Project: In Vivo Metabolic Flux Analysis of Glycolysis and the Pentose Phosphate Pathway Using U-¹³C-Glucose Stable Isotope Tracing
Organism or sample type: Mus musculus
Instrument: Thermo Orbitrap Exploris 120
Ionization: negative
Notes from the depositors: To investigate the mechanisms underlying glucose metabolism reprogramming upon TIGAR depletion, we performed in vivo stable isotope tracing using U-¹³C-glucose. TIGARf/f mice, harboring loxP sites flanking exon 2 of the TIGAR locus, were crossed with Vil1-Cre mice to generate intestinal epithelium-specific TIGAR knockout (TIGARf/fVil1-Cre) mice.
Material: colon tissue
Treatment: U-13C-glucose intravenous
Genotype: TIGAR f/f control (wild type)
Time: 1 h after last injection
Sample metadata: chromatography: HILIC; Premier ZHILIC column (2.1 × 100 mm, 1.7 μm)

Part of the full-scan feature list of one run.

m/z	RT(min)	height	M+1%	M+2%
541.0343	6.09	2.2e5	-	-
178.8842	6.09	2.1e5	-	-
173.0092	6.09	7.9e5	-	-
378.9813	6.09	2.8e5	-	-
88.0404	6.09	2.0e5	-	-
241.0595	6.09	6.6e5	7	19
341.0254	6.09	2.1e5	-	-
165.0405	6.10	1.0e6	-	-
229.0466	6.10	2.4e5	-	-
318.0944	6.10	2.0e5	-	-
134.0176	6.10	1.3e6	-	-
402.0807	6.10	3.7e5	13	-
195.0331	6.11	1.7e5	-	-
275.0885	6.11	9.8e5	27	12
96.9696	6.12	9.6e5	-	-
146.0459	6.12	1.8e5	-	-
236.9880	6.12	4.8e5	18	-
621.0376	6.12	2.9e5	51	-
134.0176	6.13	1.2e6	-	-
134.8947	6.13	6.3e5	-	-
272.8832	6.13	5.6e5	-	-
128.0353	6.13	2.7e5	-	-
176.8953	6.13	2.0e5	-	-
417.0242	6.13	2.5e5	16	-
457.6029	6.13	2.0e5	-	-
191.0230	6.13	1.8e5	-	-
184.9857	6.14	8.0e5	-	-
134.8947	6.14	5.9e5	-	-
71.0139	6.14	5.9e5	-	-
168.0302	6.14	4.0e5	-	-
187.9957	6.14	2.3e5	-	-
154.9751	6.14	1.9e5	-	-
172.9579	6.15	2.5e5	-	-
311.0498	6.15	1.9e5	-	-
388.9930	6.15	8.1e5	10	-
132.0303	6.15	2.4e5	-	-
155.0462	6.15	2.0e5	-	-
227.0674	6.15	1.9e5	-	-
134.8948	6.16	5.5e5	-	-
303.0834	6.16	1.8e5	-	-
173.0092	6.16	7.1e5	-	-
285.0729	6.16	3.0e5	15	-
114.9341	6.16	1.8e5	-	-
425.0807	6.17	1.1e6	17	8
423.9930	6.17	3.0e5	-	-
247.0572	6.17	2.5e5	-	-
229.0466	6.18	6.8e5	10	-
306.0766	6.18	4.9e5	-	-
360.0483	6.18	2.3e5	19	-
318.0943	6.18	2.2e5	-	-
511.0655	6.18	2.1e5	20	-
650.1557	6.18	2.0e5	44	-
134.0176	6.18	1.3e6	-	-
134.8947	6.18	6.5e5	-	-
71.0140	6.18	4.5e5	-	-
117.9287	6.18	3.7e5	10	-
136.8917	6.18	2.2e5	-	-
195.9058	6.20	7.2e5	-	-
176.8953	6.20	2.1e5	-	-
420.0913	6.20	1.8e5	16	-
166.9837	6.20	1.8e5	-	-
154.9474	6.20	4.8e5	-	-
236.9528	6.20	2.1e5	-	-
172.9579	6.21	3.1e5	-	-
184.9857	6.22	5.2e5	-	-
141.0170	6.22	4.9e5	-	-
196.9943	6.22	1.7e5	-	-
261.0728	6.23	9.4e5	12	-
275.0886	6.23	2.1e5	-	-
112.0122	6.23	1.2e6	-	-
764.0502	6.23	7.7e5	26	8
113.0155	6.23	5.0e5	-	-
173.0092	6.24	1.1e6	-	-
174.9469	6.24	1.8e5	-	-
840.0438	6.24	1.7e5	23	-
780.0243	6.24	2.9e5	23	-
88.0404	6.24	2.0e5	-	-
82.4526	6.24	1.9e5	-	-
96.9696	6.25	8.2e5	-	-
116.0071	6.25	2.6e5	-	-
184.9857	6.25	8.4e5	9	5
395.0878	6.25	5.9e5	15	6
195.9058	6.25	5.7e5	-	-
134.8947	6.25	5.4e5	-	-
165.0405	6.26	8.9e5	-	-
586.9337	6.26	1.9e5	-	-
112.0517	6.26	5.8e5	-	-
526.9252	6.26	4.5e5	-	-
293.9971	6.26	2.3e5	-	-
542.9281	6.27	1.5e6	13	3
520.9174	6.27	9.8e5	14	8
284.9110	6.27	6.0e5	7	-
542.8996	6.27	3.6e5	-	-
251.9617	6.27	2.9e5	-	-
486.9747	6.27	2.2e5	-	-
501.9347	6.27	1.8e5	-	-
564.9518	6.27	9.0e5	29	13
184.9857	6.27	7.5e5	11	-
493.9459	6.27	4.7e5	42	-
524.9173	6.27	3.1e5	-	-
323.0287	6.27	2.4e5	-	-
602.9074	6.27	2.0e5	-	-
966.9292	6.27	1.9e5	29	-
381.0482	6.28	5.0e5	18	-
134.8947	6.28	4.6e5	-	-
274.8722	6.28	3.4e5	-	-
580.9293	6.28	2.7e5	-	-
196.8949	6.28	1.1e6	-	-
96.9601	6.28	1.1e6	-	-
372.9707	6.28	2.4e5	-	-
174.9374	6.28	2.0e5	-	-
294.9934	6.29	8.3e5	-	-
313.0041	6.29	2.5e5	-	-
216.8538	6.29	2.2e5	-	-
112.0121	6.29	1.5e6	-	-
184.9548	6.29	3.2e5	-	-
836.9730	6.29	2.1e5	25	-
265.1479	6.30	2.9e5	-	-
114.0188	6.30	2.0e5	-	-
428.9675	6.30	1.7e5	41	-
494.9455	6.30	2.0e5	-	-
610.1131	6.30	1.7e5	26	-
112.0517	6.31	5.6e5	-	-
178.8842	6.31	3.5e5	-	-
450.9353	6.31	2.3e5	-	-
450.9720	6.31	1.2e6	10	-
728.9985	6.31	9.5e5	17	6
113.0155	6.31	6.3e5	-	-
538.9975	6.31	4.1e5	14	-
744.9726	6.31	3.9e5	24	12
430.9818	6.31	3.4e5	-	-
412.9712	6.31	3.1e5	-	-
326.0214	6.31	2.9e5	-	-
472.9634	6.31	2.7e5	-	-
530.9071	6.31	2.5e5	-	-
78.5578	6.31	2.3e5	-	-
750.9810	6.31	2.3e5	17	-
257.9924	6.31	2.1e5	-	-
394.9606	6.31	1.8e5	-	-
173.0092	6.32	1.3e6	-	-
165.0405	6.32	8.0e5	-	-
273.0381	6.32	4.7e5	-	-
390.9603	6.32	1.1e6	-	-
336.0508	6.32	3.5e5	20	-
372.9269	6.32	3.3e5	26	21
627.0134	6.32	3.3e5	41	28
640.1400	6.32	3.0e5	20	-
272.0889	6.32	2.8e5	20	-
456.9895	6.32	2.5e5	-	-
766.9547	6.32	2.2e5	-	-
72.4500	6.32	2.2e5	-	-
325.5196	6.32	1.3e6	7	-
520.9868	6.32	4.7e5	13	13
690.0027	6.32	2.5e5	-	-
140.9649	6.32	2.2e5	-	-
96.9696	6.33	9.3e5	-	-
674.0285	6.33	6.1e5	19	11
273.0018	6.33	5.2e5	-	-
169.9851	6.33	4.4e5	-	-
134.0472	6.33	4.0e5	-	-
274.0051	6.33	2.2e5	-	-
276.0118	6.33	2.0e5	-	-
178.8843	6.33	8.2e5	-	-
796.0288	6.33	2.1e5	30	-
266.9004	6.34	1.5e6	6	4
269.9104	6.34	3.7e5	-	-
344.8776	6.34	2.6e5	-	-
148.9645	6.34	6.0e5	8	-
244.9524	6.34	4.0e5	12	-
197.8950	6.34	3.9e5	15	-
112.0121	6.35	1.5e6	-	-
226.9419	6.35	1.3e6	10	5
87.0087	6.35	9.8e5	-	-
156.9364	6.35	8.3e5	-	-
134.8947	6.35	4.6e5	-	-
229.9519	6.35	3.4e5	-	-
115.0037	6.35	1.3e6	-	-
234.9137	6.35	2.3e5	-	-
463.9989	6.37	8.0e5	18	4
501.9550	6.37	2.1e5	16	-
485.9810	6.37	2.0e5	-	-
134.8947	6.37	4.2e5	-	-
479.9731	6.37	3.2e5	-	-
230.1510	6.37	2.2e5	-	-
154.9474	6.38	4.7e5	-	-
71.0139	6.38	3.0e5	-	-
166.9837	6.38	2.0e5	-	-
172.9579	6.38	3.4e5	-	-
134.8947	6.41	4.6e5	-	-
88.0404	6.41	2.0e5	-	-
254.9817	6.41	4.6e5	-	-
236.9880	6.41	3.1e5	-	-
705.0204	6.41	2.1e5	45	52
689.0462	6.42	4.3e5	40	56
134.0176	6.42	5.0e5	-	-
651.0949	6.42	3.0e5	39	-
554.1232	6.42	2.8e5	31	15
74.1187	6.43	2.0e5	-	-
173.0091	6.43	1.3e6	-	-
635.1335	6.43	2.6e5	44	-
